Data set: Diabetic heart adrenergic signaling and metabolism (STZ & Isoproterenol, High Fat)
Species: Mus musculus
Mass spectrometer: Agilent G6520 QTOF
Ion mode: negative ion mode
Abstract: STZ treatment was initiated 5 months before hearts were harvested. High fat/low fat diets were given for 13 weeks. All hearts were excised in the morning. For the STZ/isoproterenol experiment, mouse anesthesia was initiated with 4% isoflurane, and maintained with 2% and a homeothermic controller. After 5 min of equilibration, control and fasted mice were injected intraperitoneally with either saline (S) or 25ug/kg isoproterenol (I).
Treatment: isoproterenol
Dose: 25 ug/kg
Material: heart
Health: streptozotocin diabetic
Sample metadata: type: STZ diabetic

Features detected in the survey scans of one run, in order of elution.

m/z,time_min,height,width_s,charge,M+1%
732.504,32.10,1.4e3,28,-,-
657.555,32.10,9.9e2,154,-,-
789.507,32.10,9.6e2,15,-,-
620.577,32.12,9.2e2,80,-,-
864.543,32.13,1.2e3,133,-,-
830.468,32.15,1.6e3,97,1,56
745.465,32.15,1.1e3,26,-,-
198.945,32.15,9.7e2,62,-,-
759.539,32.15,8.9e2,18,-,-
303.221,32.17,9.6e2,97,-,-
762.483,32.17,9.3e2,13,-,-
777.500,32.22,1.3e3,14,-,-
285.088,32.22,1.3e3,95,-,-
823.544,32.22,1.0e3,10,-,-
675.469,32.23,8.5e2,6,-,-
958.204,32.27,8.3e2,7,-,-
745.456,32.28,1.1e3,7,-,-
823.531,32.30,8.8e2,28,-,-
809.557,32.33,1.6e3,63,-,-
755.464,32.33,1.3e3,105,-,-
232.912,32.33,8.2e2,19,-,-
716.490,32.37,1.1e3,51,-,-
732.497,32.37,8.5e2,39,-,-
701.477,32.38,1.6e3,56,1,45
658.549,32.38,8.4e2,72,-,-
329.236,32.40,1.6e3,27,-,-
247.036,32.42,9.8e2,13,-,-
744.526,32.42,8.2e2,52,-,-
808.555,32.43,2.9e3,145,-,-
840.545,32.45,2.1e3,179,-,-
138.934,32.45,8.2e2,18,-,-
802.536,32.46,8.4e2,48,-,-
804.461,32.48,1.0e3,12,-,-
837.520,32.50,1.1e3,32,-,-
600.216,32.51,1.3e3,123,-,-
232.990,32.51,1.1e3,13,-,-
789.513,32.51,8.1e2,10,-,-
670.565,32.53,9.5e2,12,-,-
391.272,32.53,8.5e2,29,-,-
897.577,32.55,1.7e3,151,-,-
120.032,32.55,9.3e2,55,-,-
841.550,32.58,1.1e3,145,-,-
253.207,32.58,9.1e2,141,-,-
793.539,32.60,1.1e3,9,-,-
791.520,32.60,9.3e2,13,-,-
785.556,32.60,8.2e2,13,-,-
872.562,32.61,3.8e3,166,-,-
759.527,32.61,8.8e2,19,-,-
715.488,32.63,3.8e3,53,-,-
781.480,32.63,9.9e2,11,-,-
257.914,32.63,9.9e2,59,-,-
727.514,32.63,8.7e2,13,-,-
755.476,32.65,1.1e3,42,-,-
329.237,32.66,1.8e3,61,-,-
592.547,32.66,1.3e3,155,-,-
878.565,32.66,8.6e2,9,1,69
798.488,32.66,8.3e2,7,-,-
785.547,32.70,8.8e2,8,-,-
701.475,32.73,1.6e3,76,-,-
849.564,32.73,9.5e2,22,-,-
770.528,32.75,1.1e3,5,-,-
247.038,32.75,1.1e3,6,-,-
233.034,32.75,9.4e2,13,-,-
873.568,32.76,1.1e3,139,-,-
886.525,32.78,1.5e3,59,-,-
248.964,32.78,1.3e3,12,-,-
742.506,32.78,1.1e3,60,-,-
232.993,32.78,8.9e2,11,-,-
777.503,32.80,3.8e3,52,1,63
745.457,32.80,1.2e3,50,-,-
652.456,32.80,1.1e3,18,-,-
863.536,32.81,1.2e3,76,-,-
479.161,32.81,1.0e3,53,1,39
303.219,32.81,8.2e2,23,-,-
842.541,32.83,8.3e2,44,-,-
670.560,32.85,8.2e2,60,-,-
779.516,32.86,9.2e2,42,-,-
289.048,32.88,1.1e3,44,-,-
758.526,32.90,1.2e3,5,-,-
668.553,32.90,9.0e2,124,-,-
282.239,32.91,9.5e2,76,-,-
813.516,32.91,8.9e2,25,-,-
247.035,32.93,1.1e3,25,-,-
232.990,32.93,1.0e3,15,-,-
407.141,32.93,9.7e2,44,-,-
885.522,32.95,2.6e3,57,-,-
600.215,32.95,1.4e3,75,1,52
768.513,32.98,8.2e2,38,-,-
758.510,33.05,1.1e3,9,-,-
289.045,33.05,1.0e3,9,-,-
754.510,33.05,9.3e2,20,-,-
781.480,33.09,1.0e3,57,-,-
745.465,33.11,1.0e3,19,-,-
654.459,33.11,8.9e2,14,-,-
780.524,33.11,8.7e2,92,-,-
289.048,33.13,9.4e2,11,-,-
233.034,33.13,9.3e2,21,-,-
824.527,33.14,8.5e2,29,-,-
724.487,33.16,1.7e3,70,-,-
465.112,33.16,1.2e3,12,-,-
